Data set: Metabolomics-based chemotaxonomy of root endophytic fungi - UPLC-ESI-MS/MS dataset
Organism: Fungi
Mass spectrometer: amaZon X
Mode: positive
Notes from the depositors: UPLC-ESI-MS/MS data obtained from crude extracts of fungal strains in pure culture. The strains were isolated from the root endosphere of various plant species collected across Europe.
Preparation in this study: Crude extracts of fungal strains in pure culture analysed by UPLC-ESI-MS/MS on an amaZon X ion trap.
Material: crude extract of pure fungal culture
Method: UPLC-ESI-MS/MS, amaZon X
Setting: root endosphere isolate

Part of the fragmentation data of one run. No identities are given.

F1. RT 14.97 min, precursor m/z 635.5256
> 30 %: 243.1219,578.2780,579.2842,620.3113,621.3215,633.4163
10–30 %: 283.2881,349.1642,379.1912,381.2780,420.4906,455.8342,463.2326,491.2961,521.2302,575.3691,580.3428,588.2924,589.4208,590.3348,599.4128,617.3874,618.3817,622.3333
≤ 10 %: 269.2744,377.2265,598.2612,625.6799

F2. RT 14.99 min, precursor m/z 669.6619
> 30 %: 445.1536,557.3118,558.3004,667.4463
10–30 %: 315.0441,333.0872,429.2369,446.1874,653.3447
≤ 10 %: 283.2703,368.9938,427.2096,439.2359,501.2186,511.3001,519.2392,540.3032,559.2864,608.4875,609.4313,612.3221,614.0163,623.3283,626.3508,635.3423,646.5262,650.2966,651.2974

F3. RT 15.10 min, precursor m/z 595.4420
> 30 %: 255.1402,313.1543,593.4126
10–30 %: 271.1090,314.1590
≤ 10 %: 213.0544,256.2887,273.0785,311.1377,312.3782,315.1481,317.1288,405.1675,407.2245,484.1884,493.3607,505.3554,509.2373,523.1549,528.2095,537.3152,549.1593,551.2068,552.2680,576.1314,576.4150,579.3422,585.7006

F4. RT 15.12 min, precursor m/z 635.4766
> 30 %: 566.3677,633.3893
10–30 %: 283.2420,463.3515,567.4418,578.2738,579.2574,589.4236,617.2179,620.3530
≤ 10 %: 243.1122,244.1293,255.2020,377.2525,461.3016,503.2392,504.2992,509.3000,523.2745,575.3284,577.3044,587.4688,588.4995,590.2767,615.3368,616.4022,618.2795,621.3289

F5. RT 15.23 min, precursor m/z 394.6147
> 30 %: 134.1195,323.2127
10–30 %: 322.2162,324.2332
≤ 10 %: 117.0288,119.1401,135.1367,170.0597,210.1926,243.3030,251.1414,252.1738,257.1155,268.1562,282.1992,283.2737,288.0846,307.1785,308.2407,331.8347,336.2600,350.1680,354.1469,377.1535

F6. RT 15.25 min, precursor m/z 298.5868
> 30 %: 148.0844,157.9912,169.0223,186.1577,200.0220,207.0221,209.0251,218.2119,241.1468,243.1488,250.7959,253.0395,270.3346,276.9294,279.1988
10–30 %: 115.9910,155.0531,208.7722,226.2402,255.1156,256.9908

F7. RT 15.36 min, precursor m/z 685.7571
> 30 %: 286.9594,365.8343,469.2403,511.3032,514.3348,564.7410,597.3033,619.1473,639.3031,667.2424,683.3724
10–30 %: 333.8017,343.0841,355.0534,356.8968,359.7408,513.0221,543.3950,595.2416,607.3344,641.3027,642.4573,644.7160,646.3337,665.4906,666.5410,668.1770,669.3025

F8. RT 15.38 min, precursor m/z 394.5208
> 30 %: 134.1260,268.1413,269.2482
10–30 %: 267.1257,270.1281,323.2831,335.1990,377.2280
≤ 10 %: 135.0643,159.0903,171.1084,199.0546,211.2088,213.1728,223.1082,229.1095,241.1282,251.1323,252.2341,265.1613,281.1516,283.1240,309.1029,322.2017,336.3186,349.2338,351.2675,375.3222

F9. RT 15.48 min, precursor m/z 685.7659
> 30 %: 355.2093,388.2719,431.9601,437.2719,459.3033,533.0223,569.4285,574.3657,592.6545,611.3031,617.4592,620.3654,641.3394,648.6472,649.1180,666.7407,683.3074
10–30 %: 428.9280,430.2093,501.3036,537.5215,555.2091,612.2150,616.0244,618.5215,638.9913,652.3663,683.6607

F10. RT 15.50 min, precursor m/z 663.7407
> 30 %: 551.2705,607.2811,608.2670
10–30 %: 495.2094,552.2726
≤ 10 %: 496.2009,497.1489,549.2280,551.7731,552.7247,553.3239,607.6349,607.8431,608.6536,609.2682

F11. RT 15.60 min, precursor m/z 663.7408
> 30 %: 551.2705,607.2703,608.2609
10–30 %: 495.2333,552.2503
≤ 10 %: 306.6781,336.1348,376.6850,477.2579,490.2664,496.2482,497.2332,523.3944,546.3131,549.2744,550.0091,551.7577,553.2396,603.3218,605.3625,607.6332,609.2958,610.4567,619.2830,644.3932,647.2678,652.3663,661.4661

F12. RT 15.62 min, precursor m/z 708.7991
> 30 %: 663.3688,664.3414
10–30 %: 607.3148
≤ 10 %: 323.3771,371.1809,429.2900,451.2620,516.2734,547.1781,551.2666,608.2787,636.3032,664.7432,665.3539,689.9692,690.4161,706.4071

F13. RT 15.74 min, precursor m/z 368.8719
> 30 %: 324.3202
10–30 %: 312.3806,325.2829
≤ 10 %: 107.8968,147.1468,187.2111,234.9591,247.2719,259.0362,265.1781,267.0720,268.1707,309.0846,322.3205,322.7125,323.3027,326.1324,333.0843,339.0220,339.2665,341.2152,344.2124,344.7441,347.3972,348.3033,349.1456,351.1379,352.3972

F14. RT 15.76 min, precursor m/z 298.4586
> 30 %: 182.8033,239.1472,256.2021,275.7405,280.1541,281.1582
10–30 %: 181.1777,184.9281,199.0219,215.1153,225.2402,241.1786,252.0529,254.9589,257.0846,263.0844,274.8027,279.1197,282.1462,284.3343

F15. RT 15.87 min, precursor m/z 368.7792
> 30 %: 324.3260
10–30 %: 325.3922,352.2934
≤ 10 %: 116.9906,131.0533,136.9919,145.0503,181.9907,187.0735,194.9908,200.0844,203.0266,212.2092,219.2093,227.2404,229.0219,259.0843,267.9595,287.1470,312.3226,313.1157,326.2105,345.3042,346.7425,349.2134,350.0000,350.2754,361.8045

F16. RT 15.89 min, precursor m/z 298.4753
> 30 %: 138.9597,161.1781,163.1468,168.0844,180.0363,183.1012,200.9910,203.0218,209.1470,223.1466,230.0845,253.1568,255.9592,257.1785,270.1530,275.0140,279.0836,281.0098,286.0219
10–30 %: 252.7411,292.0853

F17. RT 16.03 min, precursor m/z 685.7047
> 30 %: 683.3668
10–30 %: 428.7227,429.1795,512.2660,515.3321,527.3929,539.1997,640.2071,667.1245,669.2772
≤ 10 %: 317.0278,352.0533,355.0166,355.2937,377.1800,427.3144,430.0192,513.1785,543.2687,562.7827,598.2383,599.0402,637.5619,639.1908,641.3837,649.3741,650.1810,666.3796

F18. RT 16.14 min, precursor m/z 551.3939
> 30 %: 298.3506
10–30 %: 200.0549,253.1352,299.3582,463.3465,465.1769,506.3147,507.2518,509.3924,511.2491,535.2119,549.3691
≤ 10 %: 271.1650,303.1549,325.1848,339.3664,393.1282,405.1444,425.1494,466.2574,475.2320,491.4519,532.3873,532.8572,534.2921,535.4348,547.2007,549.7538

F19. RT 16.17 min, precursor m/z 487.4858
> 30 %: 305.1316,429.2685,441.2761,469.2578,471.3829,485.3660
10–30 %: 201.1548,256.2491,261.1552,306.1504,312.2085,319.0920,337.2129,359.2600,411.2471,412.1479,426.3904,430.2416,442.2751,443.3253,445.2386,457.3343,466.9859,468.2925,470.3028,470.9908,472.3004,480.1206

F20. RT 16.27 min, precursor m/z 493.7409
> 30 %: 381.2304
10–30 %: 269.0840,382.2406
≤ 10 %: 195.0746,223.1241,270.0796,295.1474,383.0594,383.2753,419.1235,439.0317,447.3907,448.1959,475.3483,476.3988,477.2456

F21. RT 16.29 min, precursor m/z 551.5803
> 30 %: 298.3453
10–30 %: 299.3692,465.2481,485.2892,491.2932,507.2160,533.3319,549.4595
≤ 10 %: 241.1471,270.0218,271.1527,283.1638,301.9902,311.1687,313.2056,350.0941,379.7719,425.1256,447.2259,487.2939,493.2186,505.0903,510.8860,511.2645,532.8975,533.0994,534.4656,535.2742

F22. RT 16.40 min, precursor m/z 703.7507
> 30 %: 419.1485,569.3433,570.2654
10–30 %: 263.1128,285.0896,503.1872,701.3822
≤ 10 %: 266.0844,295.0854,366.0843,374.7404,420.0581,473.2986,478.1801,491.2405,519.2831,529.2859,537.2411,549.0216,563.3657,579.6468,603.3977,607.9594,650.3345,655.4290,656.4905,657.2093,660.3775

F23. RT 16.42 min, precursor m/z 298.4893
> 30 %: 198.8968,199.8660,226.9606,256.8885,268.2409,273.8129,279.0541,280.8967
10–30 %: 158.1775,173.1757,197.9908,237.2408,244.2402,252.0846,255.0522,255.2795,275.1770,280.3027

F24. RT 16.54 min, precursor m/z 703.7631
> 30 %: 419.0975,447.2890,496.2165,503.2520,569.2220,570.3260,644.5110,657.4903,659.3717,662.4449,685.2906,686.4077,701.7546
10–30 %: 333.0253,391.0878,425.2118,438.2100,504.2209,537.2057,575.2562,577.1238,588.4436,632.7720,633.4289,656.1381,661.3617,685.4517,697.4283

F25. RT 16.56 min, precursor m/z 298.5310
> 30 %: 153.9600,181.1263,186.0220,191.0841,279.0781
10–30 %: 111.1391,132.0529,160.9595,196.0844,220.8346,239.1985,242.0522,251.8348,255.3206,262.0533,268.2304,269.2503,280.2718,282.1777

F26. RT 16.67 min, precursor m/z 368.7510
> 30 %: 324.2787
10–30 %: 325.2759
≤ 10 %: 159.1331,161.1469,163.1274,172.1155,175.1947,179.1469,187.0219,212.1563,217.0845,224.0151,239.0220,254.2716,266.3347,267.8971,268.1474,273.1905,279.2502,280.9936,309.0704,313.1178,319.8710,327.1829,350.0541,352.4283,353.1660,362.8671

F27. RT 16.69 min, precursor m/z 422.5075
> 30 %: 336.2783,337.2638
10–30 %: 148.1256,322.2123,350.2637
≤ 10 %: 120.1255,134.0617,147.0105,149.1228,162.0905,195.0719,239.0670,296.2664,307.2068,321.1145,323.2790,338.2257,351.2510,352.2924,364.3073,365.2964,376.9774,377.2015,377.3956,378.2126,379.3222,400.0509,405.2602

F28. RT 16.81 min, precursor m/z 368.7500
> 30 %: 324.2706,325.3328
≤ 10 %: 142.8343,152.0848,175.1154,181.9595,184.0974,199.8653,201.1151,203.1152,219.2327,228.1782,235.2099,242.1133,245.2714,261.1840,273.1166,287.2545,288.9904,306.3030,313.3029,323.1647,344.2161,345.1498,346.8977,349.1916,351.3252,354.0848

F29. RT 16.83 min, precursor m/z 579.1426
> 30 %: 577.3474
10–30 %: 297.1707,560.2312,561.3224
≤ 10 %: 321.1725,328.0505,331.0966,345.3350,364.0530,405.1919,425.0929,435.1792,448.3083,493.3032,509.1116,515.2873,516.6810,521.1531,523.0051,531.2656,533.2621,535.0543,538.1471,559.1627,562.4948,569.3968,571.0042,575.3240

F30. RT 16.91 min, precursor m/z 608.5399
> 30 %: 354.9869,547.2083,547.4327,606.3964
10–30 %: 191.9905,268.8609,311.3542,354.4102,355.2921,377.3032,381.3031,405.2053,421.3525,435.1612,463.3022,468.2278,491.3740,519.4782,524.3358,537.1469,551.2211,552.1412,563.3370,588.3345,589.0532,589.4442,590.3804
≤ 10 %: 573.5048

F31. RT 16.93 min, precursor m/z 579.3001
> 30 %: 575.3379,577.3420
10–30 %: 297.2130,577.5076
≤ 10 %: 331.0397,345.1445,374.2523,391.2705,405.2214,406.2005,417.1346,424.3480,429.1930,435.2704,447.0624,461.2444,463.3170,469.1332,503.5118,519.1832,533.3614,535.2574,559.4304,560.1525,560.3622,561.4727,574.4733,576.3858

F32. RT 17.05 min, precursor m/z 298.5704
> 30 %: 206.2094,216.9280,253.0926
10–30 %: 155.0839,160.9590,186.9908,199.9366,243.1154,255.2490,255.8656,256.1517,260.0844,270.0215,273.7402,279.9087,280.2111,281.1155,289.1155

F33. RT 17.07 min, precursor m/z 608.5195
> 30 %: 355.0101
10–30 %: 268.8821,439.2057,463.1556,463.3065,495.1947,502.1696,510.1498,519.1555,551.2291,552.2600,563.3563,589.4619,598.7700
≤ 10 %: 173.1868,327.1494,479.1328,489.0183,491.2583,553.1724,560.8362,564.2653,564.4312,573.2918,579.1600,592.1232,601.4930,606.4644

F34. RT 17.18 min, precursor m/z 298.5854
> 30 %: 129.0215,174.8658,181.0841,198.9285,199.8890,201.8030,203.0264,220.1780,237.9902,242.0216,251.1463,254.8348,255.0979,261.1155,263.2716,275.7714,279.2405,281.2763,282.2094
10–30 %: 127.9573,232.1782,237.1151,251.8024,256.9281,257.8645

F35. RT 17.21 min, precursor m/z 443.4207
> 30 %: 261.1146,306.8395,311.3046,399.2264,425.2372,427.2758,441.3459
10–30 %: 167.0053,169.0220,185.1676,275.0905,315.1717,316.2615,329.2027,343.1964,377.0233,379.9447,381.0439,384.2862,385.2801,387.1499,389.7093,397.3816,410.3965,410.7676,415.3093,416.0902,424.8176

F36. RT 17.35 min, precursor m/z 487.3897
> 30 %: 305.0843,485.3354
10–30 %: 429.2733,431.1990,462.5122,464.9729,467.1566,468.2069,469.1598,471.2456
≤ 10 %: 238.9075,244.1280,256.2191,260.9977,306.1194,327.3195,336.1425,337.1210,344.1343,360.1479,371.1816,376.1381,387.1197,416.9670,428.2471,430.3501,445.3128,469.4045

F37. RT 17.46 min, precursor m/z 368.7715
> 30 %: 324.3141
10–30 %: 325.2956
≤ 10 %: 105.0897,109.0353,135.1548,147.1700,166.1467,175.1466,205.1778,215.1775,217.2224,268.1826,271.3223,284.2720,287.2098,288.1469,293.2040,326.1662,327.0687,344.7493,345.3924,345.9359,347.9799,359.9296,361.0172

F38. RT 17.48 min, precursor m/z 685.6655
> 30 %: 429.0067,429.9990,683.3622
10–30 %: 355.0123,431.0173,432.0095
≤ 10 %: 268.7924,355.9526,357.0754,362.0569,374.9712,394.4040,405.1499,428.4511,511.3975,513.2913,515.2384,527.1663,539.2773,582.2780,599.6970,615.2069,639.2753,662.0090,665.1143,666.4916,667.3691,669.3268

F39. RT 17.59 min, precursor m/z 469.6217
> 30 %: 300.2615,337.1707,339.1063,341.1409,385.1908,400.2862,427.2758,434.7173,435.2265
10–30 %: 171.1002,280.0952,299.7321,300.7678,327.1541,338.0391,340.2214,371.1853,378.2011,385.6797,387.1413,392.2025,406.1334,407.1858,412.2718,413.2169,421.3322,427.6965,434.2195

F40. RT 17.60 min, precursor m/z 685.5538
> 30 %: 429.0349,430.0450
10–30 %: 355.0115,431.0134,683.4001
≤ 10 %: 268.8691,270.9550,284.9646,324.9624,356.0223,357.0226,358.9047,359.9077,360.9354,362.1138,374.2620,427.2245,428.2960,431.9665,444.9847,476.9293,557.3110,640.1713,640.7719,662.5667,666.5056,667.5479,674.2417

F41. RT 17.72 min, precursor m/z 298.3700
> 30 %: 198.9834,225.0108
10–30 %: 129.1020,135.9908,172.8344,180.2101,186.9594,200.1467,218.2089,239.2720,254.9589,255.8423,273.9316,276.7607,279.0056,281.0425,282.9922,283.8657,290.1169

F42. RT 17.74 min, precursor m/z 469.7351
> 30 %: 283.1373,300.1996,328.2450,329.2306,337.1670,339.1864,340.1938,341.2221,385.6543,413.2794,413.7797,427.2127,451.0013
10–30 %: 299.2203,378.1857,378.7810,385.2051,386.2284,405.1686,408.2654,412.7105,426.2282,434.2283,434.7136,435.3130,441.2700,448.3530,450.2151

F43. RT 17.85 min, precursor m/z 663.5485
> 30 %: 551.2784,607.3218,608.2850
10–30 %: 495.2029,552.2828
≤ 10 %: 496.2167,549.2116,550.3101,551.6447,553.3231,600.5979,603.8794,608.7197,609.3202,617.1740,617.4282,621.3337,622.4328,624.4599,640.9078,642.8618,643.4927,644.2441,644.8654,647.2982,648.1995,653.5018,661.4619

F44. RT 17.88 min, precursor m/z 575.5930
> 30 %: 263.2693,426.3031,437.9594,447.1845,496.4286,496.9597,503.2840,519.4825,521.2094,525.8657,527.2289,530.9413,534.5045,534.9534,536.0181,537.0995,555.1786,556.3423,557.2213,557.7396,558.1880,558.5515,559.0379,559.3246,565.1674,567.0770,570.0959,572.4905

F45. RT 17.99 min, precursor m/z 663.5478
> 30 %: 551.2938,607.2787,608.2983
10–30 %: 495.1852,552.2653
≤ 10 %: 278.0342,324.2414,496.1398,496.4348,497.2065,549.1998,551.9326,553.1212,553.3414,602.3965,609.3065,615.5185,622.4272,643.4709,644.4836,645.8500,647.3149,648.3525,652.5245,655.2482,659.3981,660.1434,661.3558

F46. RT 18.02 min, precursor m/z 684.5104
> 30 %: 429.0549,430.0390,666.5941
10–30 %: 354.9838,431.0419,639.3478,667.5934
≤ 10 %: 357.7716,364.7938,374.9777,393.1140,415.1786,427.6871,498.9594,525.2378,537.4355,544.5726,603.8666,605.3663,637.5226,642.4777,646.5530,648.4902,659.5966,664.6015,666.8257,667.8228,671.9282

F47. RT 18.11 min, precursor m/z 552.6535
> 30 %: 361.8843
10–30 %: 455.1234,474.1885,491.3741,493.9340,494.6528,496.7986,523.3530
≤ 10 %: 199.9593,362.7877,472.3284,472.9937,473.2285,473.5199,476.2747,476.8198,490.4017,491.9237,492.7176,492.9768,495.2077,495.9896,522.2349,522.8979,523.7838,524.0496,532.6855,535.1494

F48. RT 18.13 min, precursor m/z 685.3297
> 30 %: 361.9148,428.9485,430.0274,637.5206,666.5527,667.7767
10–30 %: 355.0747,429.5286,431.0133,585.2795,586.6072,587.4596,591.9468,599.0844,626.6026,639.1111,640.3215,642.4253,644.4763,658.8101,661.8976,662.5485,667.5103,668.5894,676.9397,678.2120,678.8426,683.2762

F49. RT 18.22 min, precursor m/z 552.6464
> 30 %: 361.8730
10–30 %: 359.9445,362.8876,471.6576,491.5549,491.9607,492.3366,495.4917,522.8314,523.4518,523.8413
≤ 10 %: 289.8984,455.1670,472.0316,472.8495,473.1435,473.4608,473.8415,474.2621,490.1846,490.5453,490.9239,491.1752,493.0296,493.3726,494.5432,495.1151,521.3755

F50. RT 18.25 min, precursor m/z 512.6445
> 30 %: 434.2415,471.7110,472.6541,473.1064,473.4192,475.0452,475.7187,476.1224,484.6824,485.2020,485.6674,486.0189,486.4916,486.9082,490.1918,491.1366,491.8273,492.2893,492.7744,493.1195,493.3950,493.7266,494.0405,494.9513,496.0625,498.6531,503.7425,508.6156

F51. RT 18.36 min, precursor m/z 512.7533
> 30 %: 455.1455,466.7630,471.6797,472.8369,473.3670,473.7085,474.1137,474.7638,476.1041,485.6628,486.2769,486.7043,487.7040,489.5816,490.1268,491.1242,491.3413,491.9846,492.5113,492.7751,493.1418,493.5590,494.1160,494.9568,495.5904,502.6028,503.4270,506.1375
